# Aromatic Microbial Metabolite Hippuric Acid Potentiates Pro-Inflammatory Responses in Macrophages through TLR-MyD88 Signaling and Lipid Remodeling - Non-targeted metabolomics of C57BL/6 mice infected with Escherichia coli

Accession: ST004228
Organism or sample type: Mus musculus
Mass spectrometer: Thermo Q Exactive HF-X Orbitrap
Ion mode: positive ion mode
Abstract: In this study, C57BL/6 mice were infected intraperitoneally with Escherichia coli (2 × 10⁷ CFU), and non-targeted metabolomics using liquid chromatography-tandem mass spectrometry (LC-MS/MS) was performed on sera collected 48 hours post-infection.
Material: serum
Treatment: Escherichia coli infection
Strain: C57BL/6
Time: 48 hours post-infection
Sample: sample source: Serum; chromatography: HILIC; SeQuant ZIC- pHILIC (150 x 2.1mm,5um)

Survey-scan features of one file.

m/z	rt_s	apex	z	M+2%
57.8146	168	1.8e6	-	-
414.3221	168	1.6e6	-	-
224.0382	168	1.4e6	-	-
398.3273	168	1.4e6	-	-
370.2958	168	1.3e6	-	-
416.3377	168	1.3e6	1	-
434.2392	168	1.0e6	-	-
468.3093	168	1.0e6	-	-
183.1134	168	9.9e5	-	-
344.2802	168	9.3e5	-	-
442.3536	168	9.1e5	-	-
210.0799	168	8.3e5	-	-
105.0338	168	8.3e5	-	-
342.2644	168	6.0e5	-	-
500.2780	168	5.3e5	-	-
546.3472	168	3.5e5	-	-
527.3811	168	3.1e5	-	-
122.0604	168	2.5e5	-	-
167.1071	169	5.3e6	-	-
251.0490	169	5.2e6	-	-
402.2129	169	4.8e6	-	-
386.2905	169	4.7e6	1	-
355.2636	169	4.5e6	-	-
148.0431	169	4.5e6	-	-
50.5444	169	4.5e6	-	-
130.0866	169	4.0e6	-	-
190.0503	169	4.0e6	-	-
50.5448	169	3.5e6	-	-
124.0856	169	3.4e6	-	-
302.2153	169	3.3e6	-	-
388.3063	169	3.2e6	-	-
373.2742	169	2.7e6	-	-
127.0393	169	2.6e6	-	-
203.1282	169	2.3e6	-	-
384.2751	169	2.1e6	-	-
539.0420	169	2.1e6	-	-
539.2493	169	2.0e6	-	-
314.2331	169	1.9e6	-	-
185.0829	169	1.7e6	-	-
185.1177	169	1.6e6	-	-
203.1784	169	1.6e6	-	-
316.2486	169	1.6e6	-	-
303.2001	169	1.4e6	-	-
196.0643	169	1.4e6	-	-
256.1760	169	1.3e6	-	-
482.1245	169	1.3e6	-	-
149.0965	169	1.2e6	-	-
178.0537	169	1.1e6	-	-
237.1491	169	1.1e6	-	-
176.0381	169	1.1e6	-	-
412.3062	169	1.0e6	-	-
220.1549	169	9.6e5	-	-
512.3357	169	9.5e5	-	-
198.0766	169	9.2e5	-	-
181.0864	169	9.1e5	-	-
401.3464	169	8.2e5	-	-
229.1552	169	8.1e5	-	-
236.1573	169	7.8e5	-	-
230.1028	169	7.4e5	-	-
326.2080	169	7.2e5	-	-
85.0650	169	6.9e5	-	-
223.1698	169	6.2e5	-	-
228.1236	169	6.0e5	-	-
538.0347	169	5.8e5	-	-
50.7952	169	5.5e5	-	-
275.1064	169	5.2e5	-	-
246.1876	169	4.8e5	-	-
368.2803	169	4.5e5	-	-
365.2329	169	4.1e5	-	-
244.1549	169	3.7e5	-	-
209.1542	169	3.1e5	-	-
448.3430	169	2.6e5	-	-
214.1078	170	6.0e6	-	-
247.1082	170	5.7e6	-	-
147.0768	170	5.7e6	-	-
231.1344	170	4.7e6	-	-
212.0925	170	3.7e6	1	-
155.0535	170	3.2e6	-	-
108.0447	170	2.7e6	-	-
204.1235	170	2.2e6	-	-
69.0338	170	2.1e6	-	-
209.1177	170	2.1e6	-	-
232.1185	170	2.1e6	-	-
154.0632	170	2.0e6	-	-
145.0693	170	2.0e6	-	-
152.0711	170	1.9e6	-	-
316.1758	170	1.9e6	-	-
288.2173	170	1.8e6	-	-
168.0660	170	1.7e6	-	-
84.0810	170	1.6e6	-	-
243.1076	170	1.6e6	-	-
170.1179	170	1.5e6	-	-
130.0502	170	1.5e6	-	-
358.2591	170	1.2e6	-	-
199.0467	170	1.1e6	-	-
256.0754	170	1.0e6	-	-
218.1755	170	7.6e5	-	-
126.0553	170	7.2e5	-	-
218.1393	170	6.0e5	-	-
80.0497	170	6.0e5	-	-
